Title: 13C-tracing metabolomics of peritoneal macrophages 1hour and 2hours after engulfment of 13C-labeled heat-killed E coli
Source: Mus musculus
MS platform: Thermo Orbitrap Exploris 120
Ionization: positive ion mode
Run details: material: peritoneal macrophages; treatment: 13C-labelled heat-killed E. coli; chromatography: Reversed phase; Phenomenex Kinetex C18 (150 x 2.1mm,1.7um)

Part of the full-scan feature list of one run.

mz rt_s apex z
235.057 35 9.4e4 -
202.078 35 8.7e5 -
144.063 35 6.9e5 -
122.925 35 5.3e5 -
123.594 35 4.2e5 -
555.020 35 3.8e5 -
666.825 35 3.5e5 -
246.181 35 2.4e5 -
189.135 35 2.3e5 -
190.912 35 1.8e5 -
140.068 35 1.2e5 -
365.194 35 8.6e4 -
193.131 35 8.4e4 -
275.892 35 7.6e4 -
624.846 35 7.6e4 -
301.075 35 6.8e4 -
268.163 35 6.7e4 -
441.188 35 6.5e4 -
351.057 36 1.1e6 -
122.081 36 9.1e5 -
419.045 36 8.2e5 -
277.062 36 6.6e5 -
487.032 36 6.0e5 -
299.044 36 5.4e5 -
425.215 36 2.4e5 1
215.064 36 2.0e5 -
237.046 36 1.6e5 -
128.076 36 1.6e5 -
207.035 36 1.2e5 -
255.145 36 9.1e4 -
242.075 36 8.9e4 -
173.078 36 5.4e4 -
150.014 36 7.6e5 -
177.025 36 6.4e5 -
164.008 36 6.2e5 -
234.108 36 5.3e5 -
216.923 36 5.0e5 -
193.082 36 4.9e5 -
185.990 36 4.4e5 -
137.597 36 3.3e5 -
305.001 36 3.1e5 -
260.172 36 3.1e5 -
207.972 36 2.8e5 -
163.071 36 2.7e5 -
256.090 36 2.1e5 -
76.039 36 1.8e5 -
220.093 36 1.7e5 -
185.053 36 1.6e5 -
181.038 36 1.4e5 -
109.060 36 1.3e5 -
237.973 36 1.2e5 -
120.966 36 7.3e4 -
204.004 36 5.6e4 -
133.061 36 1.0e6 -
191.040 36 7.9e5 -
178.009 36 5.6e5 -
155.043 36 5.2e5 -
206.055 36 5.1e5 -
283.019 36 4.5e5 -
142.026 36 3.3e5 -
204.098 36 3.0e5 -
137.074 36 2.6e5 -
274.187 36 2.4e5 -
218.114 36 2.3e5 -
226.080 36 1.7e5 -
221.077 36 1.7e5 -
151.048 36 1.6e5 -
207.014 36 1.6e5 -
174.075 36 1.6e5 -
217.082 36 1.6e5 -
408.085 36 1.3e5 -
116.034 36 1.3e5 -
152.032 36 1.1e5 -
238.045 36 1.1e5 -
88.039 36 1.1e5 -
430.067 36 9.8e4 -
164.128 36 8.9e4 -
241.031 36 8.4e4 -
290.182 36 8.4e4 -
196.057 36 8.2e4 -
403.029 36 8.0e4 -
180.015 36 7.3e4 -
130.050 36 1.1e6 1
104.071 36 9.1e5 1
108.084 36 7.3e5 -
207.098 36 5.4e5 -
138.058 36 5.3e5 -
185.960 36 4.3e5 -
152.093 36 4.2e5 -
93.065 36 2.5e5 -
124.079 36 2.2e5 -
285.903 36 2.0e5 -
275.135 36 1.8e5 -
229.080 36 1.7e5 -
182.022 36 1.6e5 -
316.982 36 1.6e5 -
185.032 36 1.3e5 -
110.027 36 1.3e5 -
135.067 36 1.3e5 -
163.978 36 1.3e5 -
287.900 36 1.2e5 -
150.000 36 1.0e5 -
274.990 36 9.9e4 -
325.005 36 9.5e4 -
262.103 36 9.2e4 -
87.044 36 9.2e4 -
345.859 36 9.1e4 -
272.172 36 7.3e4 -
243.918 36 6.6e4 -
269.040 36 6.6e4 -
193.983 36 6.2e4 -
216.063 36 5.4e4 -
153.077 37 6.9e5 -
192.024 37 6.7e5 1
151.071 37 5.8e5 -
289.945 37 4.2e5 -
164.029 37 2.8e5 -
214.006 37 2.8e5 -
227.944 37 2.5e5 -
253.008 37 2.4e5 -
248.124 37 1.9e5 -
102.055 37 1.9e5 -
176.103 37 1.6e5 -
311.983 37 1.5e5 -
297.967 37 1.4e5 -
192.987 37 1.3e5 -
305.919 37 1.2e5 -
214.051 37 1.2e5 -
159.076 37 1.1e5 -
214.969 37 1.1e5 -
347.903 37 1.1e5 -
197.041 37 1.1e5 -
333.965 37 9.7e4 -
196.865 37 9.6e4 -
229.941 37 9.4e4 -
198.085 37 7.6e4 -
235.967 37 7.1e4 -
270.106 37 5.8e4 -
85.084 37 5.7e4 -
177.087 37 4.9e5 1
180.904 37 4.1e5 -
222.889 37 3.6e5 -
205.068 37 2.5e5 -
114.066 37 2.5e5 -
96.922 37 2.1e5 -
280.847 37 2.0e5 -
279.093 37 1.8e5 -
257.074 37 1.8e5 -
199.069 37 1.7e5 -
138.907 37 1.6e5 -
254.824 37 1.4e5 -
271.965 37 1.2e5 -
258.818 37 1.1e5 -
282.844 37 1.1e5 -
207.998 37 1.1e5 -
377.146 37 1.0e5 -
198.862 37 9.6e4 -
187.071 37 9.4e4 -
195.034 37 8.8e4 -
140.904 37 8.7e4 -
290.001 37 7.9e4 -
296.821 37 7.8e4 -
314.779 37 7.8e4 -
221.051 37 7.1e4 -
229.980 37 7.0e4 -
240.925 37 6.6e4 -
318.970 37 6.4e4 -
272.795 37 6.0e4 -
208.891 37 5.4e4 -
279.056 37 5.3e4 -
203.053 37 1.1e6 1
80.948 37 6.6e5 -
262.907 37 4.6e5 -
235.092 37 3.7e5 -
348.090 37 3.1e5 1
323.011 37 2.3e5 -
256.821 37 2.2e5 -
82.945 37 2.0e5 -
158.922 37 2.0e5 -
326.108 37 1.7e5 -
221.113 37 1.6e5 -
238.863 37 1.3e5 -
224.886 37 1.3e5 -
74.060 37 1.2e5 -
278.881 37 1.2e5 -
219.027 37 1.1e5 -
284.889 37 1.1e5 -
365.105 37 1.0e5 -
370.072 37 1.0e5 -
382.866 37 9.9e4 -
258.865 37 8.2e4 -
206.894 37 7.9e4 -
290.087 37 7.2e4 -
340.803 37 6.9e4 -
243.095 37 6.4e4 -
227.064 37 6.4e4 -
186.131 37 6.3e4 -
545.219 37 6.0e4 -
527.158 37 6.0e4 -
546.203 37 5.9e4 -
308.097 37 5.6e4 -
260.862 37 5.4e4 -
380.970 37 5.3e4 -
125.037 37 1.7e5 -
276.119 37 1.6e5 -
154.059 37 1.0e5 -
240.095 37 9.5e4 -
165.991 37 8.9e4 -
320.866 37 8.5e4 -
124.023 37 7.8e4 -
277.176 37 7.6e4 -
240.643 37 6.9e4 -
568.185 37 6.8e4 -
298.101 37 5.0e4 -
146.118 38 5.6e5 -
161.092 38 4.5e5 1
219.098 38 3.5e5 -
249.108 38 3.3e5 -
263.087 38 1.7e5 -
205.082 38 1.6e5 -
332.095 38 1.5e5 -
241.080 38 1.1e5 -
183.074 38 1.1e5 -
212.043 38 1.0e5 -
271.090 38 1.0e5 -
155.592 38 1.0e5 -
244.129 38 7.9e4 -
101.096 38 7.3e4 -
213.085 38 7.1e4 -
332.562 38 6.4e4 -
285.070 38 5.9e4 -
384.150 38 5.5e4 -
117.074 38 5.5e5 -
191.103 38 3.1e5 -
255.145 38 2.6e5 -
119.081 38 2.5e5 -
120.084 38 2.4e5 -
389.973 38 2.3e5 -
201.087 38 1.1e5 -
406.132 38 1.1e5 -
259.092 38 7.7e4 -
342.847 38 7.6e4 -
310.113 38 7.5e4 -
367.991 38 5.4e5 1
135.084 38 3.3e5 -
347.025 38 2.6e5 -
325.043 38 2.5e5 -
277.103 38 1.7e5 -
246.181 38 1.4e5 -
244.079 38 1.4e5 -
173.092 38 1.2e5 -
208.982 38 1.1e5 -
282.179 38 1.1e5 -
369.007 38 9.2e4 -
134.118 38 8.8e4 -
383.965 38 6.3e4 -
80.049 38 5.9e4 -
204.087 38 5.1e4 -
348.070 39 7.9e5 -
260.197 39 6.6e5 1
338.182 39 5.8e5 1
244.093 39 4.9e5 -
172.956 39 4.0e5 -
169.595 39 2.9e5 -
266.075 39 2.7e5 -
346.041 39 2.7e5 -
112.051 39 2.5e5 -
418.199 39 1.9e5 -
370.052 39 1.6e5 -
131.104 39 1.6e5 -
232.129 39 1.6e5 -
231.098 39 1.1e5 -
465.968 39 1.0e5 -
238.928 39 7.2e4 -
304.161 39 6.7e4 -
149.940 39 5.3e4 -
324.059 39 8.5e5 1
247.042 39 5.8e5 -
205.118 39 5.6e5 -
349.054 39 4.5e5 -
274.187 39 3.7e5 -
386.047 39 2.9e5 -
371.036 39 1.6e5 -
179.048 39 8.2e4 -
263.016 39 7.6e4 -
134.081 39 7.3e4 -
288.203 39 7.7e5 1
144.605 39 7.3e5 -
187.108 39 5.1e5 -
271.153 39 2.2e5 -
287.117 39 1.2e5 -
282.120 39 1.2e5 -
314.669 39 9.6e4 -
319.140 39 7.4e4 -
159.113 39 6.9e4 -
123.103 39 6.6e5 -
219.134 39 6.2e5 -
175.108 39 5.4e5 1
246.145 39 4.3e5 -
161.597 39 3.4e5 -
256.850 39 3.2e5 -
384.772 39 3.0e5 2
243.183 39 2.9e5 -
307.083 39 2.9e5 -
294.181 39 2.3e5 -
383.712 39 2.3e5 -
188.107 39 2.1e5 -
152.076 39 2.1e5 -
606.296 39 2.0e5 2
179.128 39 1.9e5 -
374.707 39 1.9e5 -
473.266 39 1.9e5 -
310.140 39 1.8e5 -
310.087 39 1.7e5 -
148.096 39 1.7e5 -
606.546 39 1.7e5 -
436.243 39 1.4e5 -
384.859 39 1.4e5 -
201.627 39 1.4e5 -
412.742 39 1.4e5 -
770.734 39 1.4e5 -
660.773 39 1.3e5 -
359.204 39 1.2e5 -
494.258 39 1.2e5 -
207.639 39 1.2e5 -
485.438 39 1.2e5 -
310.176 39 1.1e5 -
230.629 39 8.9e4 -
188.115 39 8.8e4 -
351.578 39 8.7e4 -
526.361 39 8.3e4 -
517.777 39 8.0e4 -
297.108 39 8.0e4 -
771.068 39 7.6e4 -
331.076 39 6.4e4 -
313.108 39 5.1e4 -
269.161 40 5.5e5 1
291.070 40 4.0e5 1
269.088 40 3.4e5 1
248.149 40 3.1e5 -
247.129 40 2.7e5 -
307.044 40 2.5e5 -
260.160 40 2.4e5 -
269.113 40 2.4e5 -
322.187 40 2.3e5 -
233.150 40 2.0e5 -
102.128 40 1.5e5 -
213.123 40 1.4e5 -
194.118 40 1.3e5 -
303.145 40 1.3e5 -
494.008 40 1.2e5 -
169.036 40 1.1e5 -
268.104 40 9.3e4 -
294.861 40 8.1e4 -
770.567 40 7.7e4 3
202.180 40 6.7e4 -
210.112 40 6.3e4 -
278.117 40 5.6e4 -
346.047 40 5.4e4 -
283.129 40 5.2e4 -
189.123 40 5.8e5 1
261.144 40 2.4e5 -
218.139 40 1.8e5 -
441.788 40 9.3e4 2
241.155 40 7.2e4 -
279.101 40 6.4e4 -
294.145 40 6.2e4 -
142.948 40 3.4e5 -
104.107 40 2.7e5 -
253.118 40 2.5e5 -
203.139 40 1.9e5 -
261.058 40 1.9e5 -
271.075 40 1.7e5 -
207.080 40 7.2e4 -
162.112 40 1.1e6 -
148.004 40 2.5e5 -
261.088 40 2.2e5 -
110.522 40 6.6e4 -
159.028 41 1.7e5 -
90.008 41 6.7e4 -
221.095 41 6.1e4 -
137.119 41 1.0e5 -
215.139 41 8.9e4 -
110.522 41 7.5e4 -
91.027 41 5.1e4 -
126.022 41 6.9e5 -
134.045 41 3.9e5 1
121.088 41 3.1e5 -
122.027 41 2.7e5 -
184.073 41 1.9e5 -
153.139 41 1.3e5 -
142.026 41 9.4e4 -
147.076 42 8.6e5 1
148.060 42 7.5e5 1
130.050 42 3.5e5 1
258.110 42 3.3e5 1
120.066 42 2.9e5 -
90.055 42 1.6e5 -
151.071 42 1.4e5 -
174.957 42 1.3e5 -
